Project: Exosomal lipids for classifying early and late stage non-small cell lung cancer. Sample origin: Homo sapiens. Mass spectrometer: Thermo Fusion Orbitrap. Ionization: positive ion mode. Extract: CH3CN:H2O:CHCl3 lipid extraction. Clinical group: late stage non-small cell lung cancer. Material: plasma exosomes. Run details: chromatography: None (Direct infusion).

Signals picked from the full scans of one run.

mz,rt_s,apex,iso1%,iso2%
316.321,52,1.8e6,-,-
703.654,52,1.2e5,-,-
579.518,57,1.5e5,-,-
257.247,63,9.3e4,-,-
853.804,68,2.6e5,-,-
583.470,68,2.2e5,-,-
461.257,68,1.4e5,-,-
922.786,68,1.3e5,-,-
467.244,74,1.4e5,-,-
673.581,74,1.1e5,-,-
333.283,79,1.1e5,-,-
485.388,79,9.7e4,-,-
874.786,84,3.0e6,-,-
883.767,84,1.3e5,-,-
699.669,84,1.3e5,-,-
253.180,84,1.3e5,-,-
549.507,84,1.3e5,-,-
768.554,84,1.2e5,-,-
291.195,84,1.1e5,-,-
409.312,84,1.1e5,-,-
607.391,84,1.0e5,-,-
417.231,84,9.4e4,-,-
503.887,84,9.3e4,-,-
796.622,90,1.1e5,-,-
360.202,95,9.0e4,-,-
801.553,100,1.0e5,-,-
742.575,100,8.9e4,-,-
332.207,106,1.1e5,-,-
322.212,111,9.3e4,-,-
243.685,117,1.4e5,-,-
237.148,122,9.2e4,-,-
226.951,127,4.7e5,-,-
362.926,127,2.8e5,-,-
634.876,127,2.4e5,-,-
702.863,127,1.5e5,-,-
556.860,127,1.1e5,-,-
687.442,133,9.5e4,-,-
879.820,138,7.5e5,-,-
1022.770,138,1.5e5,63,-
768.554,138,1.3e5,-,-
